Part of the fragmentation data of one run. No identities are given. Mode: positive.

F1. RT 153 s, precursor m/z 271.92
> 50 %: [70.73, 86.62, 112.42, 173.01]
10–50 %: [56.83, 67.74, 68.73, 69.74, 72.69, 72.73, 72.73, 83.62, 84.62, 99.40, 110.39, 125.31, 130.23, 142.14, 153.09, 159.06, 174.00, 196.96]

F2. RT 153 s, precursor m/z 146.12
> 50 %: [128.23, 146.12]
10–50 %: [75.64, 77.64, 91.53, 105.40, 118.32, 129.23]
≤ 10 %: [56.77, 61.75, 70.73, 78.64, 86.58, 95.99, 100.43, 104.91, 113.37, 117.32, 130.20]

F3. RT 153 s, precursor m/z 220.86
> 50 %: [130.23, 132.20, 158.05]
10–50 %: [77.64, 103.43, 104.42, 157.07, 159.05, 174.99, 202.88]
≤ 10 %: [82.59, 94.52, 105.39, 105.41, 115.34, 128.23, 131.23, 133.19, 140.15, 148.12, 175.99]

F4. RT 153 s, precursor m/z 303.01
> 50 %: [86.62, 133.21, 143.20]
10–50 %: [70.73, 72.73, 87.57]
≤ 10 %: [74.65, 75.67, 84.62, 87.61, 88.54, 94.49, 98.44, 116.30, 144.20, 159.06, 171.04, 171.08, 172.04, 196.99, 202.91, 203.90]

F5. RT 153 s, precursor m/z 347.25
> 50 %: [86.62, 152.08]
10–50 %: [55.85, 70.73, 72.73, 84.58, 130.22, 135.16, 136.19, 143.20, 147.13, 166.00, 198.89, 216.85, 233.85]
≤ 10 %: [60.79, 69.74, 75.68, 110.35, 121.30, 187.00, 215.87]

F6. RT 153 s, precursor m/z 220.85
> 50 %: [130.23, 158.05]
10–50 %: [103.43, 104.42, 132.20, 157.07, 174.99]
≤ 10 %: [77.64, 82.59, 94.52, 105.40, 115.33, 120.32, 128.23, 131.23, 133.20, 148.12, 158.07, 159.05, 175.99, 202.88]

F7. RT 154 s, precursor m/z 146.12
> 50 %: [128.23, 146.12]
10–50 %: [77.64, 78.63, 84.62, 86.58, 91.53, 102.42, 105.40, 112.84, 113.33, 116.32, 118.32]
≤ 10 %: [58.83, 63.75, 85.04, 90.53, 103.89, 117.32, 130.21]

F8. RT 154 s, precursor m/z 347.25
> 50 %: [86.62, 152.08]
10–50 %: [60.79, 69.74, 72.73, 84.58, 84.62, 110.35, 130.22, 131.28, 135.16, 136.19, 143.20, 147.13, 153.08, 215.87, 216.85, 233.86]
≤ 10 %: [87.61, 99.39, 120.31, 173.04]

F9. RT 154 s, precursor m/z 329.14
> 50 %: [70.73]
10–50 %: [86.62, 136.19, 212.86, 229.87]
≤ 10 %: [84.58, 84.62, 85.62, 94.45, 99.39, 109.38, 116.34, 125.28, 151.11, 169.07, 171.06, 196.95, 230.85, 230.87, 281.85, 283.92, 284.89]

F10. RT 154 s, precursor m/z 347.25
> 50 %: [86.62, 152.08]
10–50 %: [60.79, 72.73, 74.69, 84.58, 84.62, 110.35, 130.22, 131.28, 135.16, 136.19, 147.13, 215.87, 216.85, 233.86]
≤ 10 %: [87.61, 97.46, 120.31, 159.06, 171.04, 217.85]

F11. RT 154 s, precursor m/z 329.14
> 50 %: [70.73, 229.87]
10–50 %: [72.72, 84.58, 84.62, 86.62, 119.29]
≤ 10 %: [56.83, 74.65, 80.62, 99.39, 132.25, 136.19, 150.10, 156.08, 169.07, 173.96, 180.94, 187.91, 212.86, 246.56, 313.06]

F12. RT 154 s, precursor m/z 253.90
> 50 %: [193.96, 194.94]
10–50 %: [60.80, 70.73, 83.63, 98.48, 99.48, 105.40, 110.39, 119.30, 125.27, 136.20, 139.11, 146.16, 167.06, 167.08, 194.96, 219.87, 222.81, 236.88, 253.90]
≤ 10 %: [166.08]

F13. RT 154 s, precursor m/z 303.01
> 50 %: [86.62, 133.21, 143.20]
10–50 %: [87.57]
≤ 10 %: [72.73, 74.65, 84.58, 84.62, 120.31, 129.28, 134.20, 144.20, 159.06, 171.04, 171.07, 186.96]

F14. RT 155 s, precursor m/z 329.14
> 50 %: [70.73, 229.86]
10–50 %: [72.73, 212.86, 230.87]
≤ 10 %: [55.85, 70.69, 73.71, 84.62, 86.54, 99.40, 133.21, 136.19, 141.23, 147.17, 155.09, 169.07, 179.96, 192.92, 213.86, 294.91, 329.14]

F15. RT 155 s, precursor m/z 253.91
> 50 %: [70.73, 136.20, 194.94]
10–50 %: [61.68, 65.75, 83.61, 84.58, 84.62, 91.53, 102.44, 110.39, 119.30, 122.31, 125.28, 154.09, 165.02, 167.06, 193.96, 194.96, 195.94, 236.88, 253.91]

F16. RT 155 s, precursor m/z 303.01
> 50 %: [86.62, 133.21, 143.20]
10–50 %: [87.57]
≤ 10 %: [70.73, 72.73, 74.65, 84.58, 84.62, 87.61, 88.56, 116.31, 134.21, 144.19, 171.04, 200.93, 202.91]

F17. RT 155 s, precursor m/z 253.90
> 50 %: [70.73, 136.20, 167.06, 194.94, 253.90]
10–50 %: [55.85, 80.62, 82.61, 84.62, 91.53, 98.48, 110.39, 119.30, 125.28, 136.22, 137.18, 154.09, 166.08, 174.00, 193.96, 219.86]
≤ 10 %: [98.50]

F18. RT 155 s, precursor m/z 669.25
> 50 %: [84.58, 102.44, 258.84]
10–50 %: [148.11, 216.89, 240.82, 240.84, 276.87, 388.50, 406.69, 519.18]
≤ 10 %: [56.83, 60.79, 85.58, 125.28, 130.22, 194.91, 198.89, 207.86, 259.85, 324.05, 370.34]

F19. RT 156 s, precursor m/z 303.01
> 50 %: [86.62, 133.21, 143.20]
10–50 %: [87.57]
≤ 10 %: [70.73, 74.65, 84.62, 116.34, 134.20, 144.19, 171.04, 202.91]

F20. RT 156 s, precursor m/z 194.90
> 50 %: [70.73, 125.27, 148.12]
10–50 %: [51.85, 76.63, 84.58, 84.62, 92.53, 103.43, 126.27, 136.20, 139.07, 149.12]
≤ 10 %: [55.83, 77.64, 85.61, 95.49, 112.39, 122.32, 139.16, 153.08, 194.92]

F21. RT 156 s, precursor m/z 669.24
> 50 %: [84.58, 102.44, 258.84]
10–50 %: [56.83, 69.74, 72.72, 129.24, 130.22, 136.19, 148.11, 167.03, 212.86, 230.85, 240.83, 276.87, 352.21, 370.35, 388.51, 519.18]
≤ 10 %: [171.04, 259.84, 389.52]

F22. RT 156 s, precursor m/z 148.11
> 50 %: [84.62]
10–50 %: [79.64, 84.58, 85.58, 85.61, 89.48, 89.49, 95.50, 96.49, 103.43, 117.24, 129.22, 129.23, 130.20, 138.21]
≤ 10 %: [121.27, 148.09, 148.13, 148.15]

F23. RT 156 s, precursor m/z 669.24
> 50 %: [84.58, 102.44]
10–50 %: [56.83, 103.43, 130.22, 136.19, 148.11, 167.02, 212.87, 230.85, 240.82, 258.84, 370.35, 388.50]
≤ 10 %: [112.35, 122.28, 140.17, 216.89, 241.83, 276.88, 406.69, 519.18]

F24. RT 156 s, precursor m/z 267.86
> 50 %: [136.19]
10–50 %: [57.81, 119.28, 137.17]
≤ 10 %: [56.83, 66.66, 70.73, 75.59, 82.60, 84.62, 85.56, 86.62, 94.49, 98.44, 100.48, 110.39, 137.18, 152.08, 175.02, 179.94, 240.61, 243.90]

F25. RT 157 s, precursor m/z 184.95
> 50 %: [70.73]
10–50 %: [60.79, 139.19, 157.09, 184.96]
≤ 10 %: [71.72, 86.62, 98.48, 125.28, 167.03]

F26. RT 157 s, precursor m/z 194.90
> 50 %: [125.27]
10–50 %: [70.73, 76.63, 84.62, 118.34, 133.20, 146.12, 148.13, 153.09]
≤ 10 %: [56.83, 59.75, 67.74, 91.54, 112.36, 118.32, 121.30, 129.28, 130.26, 132.25, 156.97, 194.78, 194.94]

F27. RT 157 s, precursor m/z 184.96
> 50 %: [70.73]
10–50 %: [60.79, 139.19, 157.09, 184.96]
≤ 10 %: [71.72, 98.48, 110.39, 125.28]

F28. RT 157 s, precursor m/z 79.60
> 50 %: [64.71]
10–50 %: [47.85, 61.75, 62.75, 79.60]
≤ 10 %: [49.81, 60.73, 61.71, 61.73, 63.71, 65.67, 68.67, 79.57]

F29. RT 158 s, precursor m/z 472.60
> 50 %: [70.73, 86.62, 243.87]
10–50 %: [69.74, 72.72, 84.62, 87.61, 129.28, 130.22, 147.13, 148.11, 244.88, 260.89]
≤ 10 %: [79.64, 84.58, 101.50, 122.30, 211.88, 226.86, 227.93, 261.89, 472.61]

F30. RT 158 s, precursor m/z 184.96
> 50 %: [70.73]
10–50 %: [60.79, 139.19, 157.09, 184.96]
≤ 10 %: [71.72, 98.48, 110.39, 125.27, 137.19]

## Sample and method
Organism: Pseudomonas aeruginosa
Acquired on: timsTOF Pro
Time: grown to OD600 about 2
Material: bacterial cell pellet
Strain: isolate MHH16050
Extract: methanol
Medium: LB medium
Method: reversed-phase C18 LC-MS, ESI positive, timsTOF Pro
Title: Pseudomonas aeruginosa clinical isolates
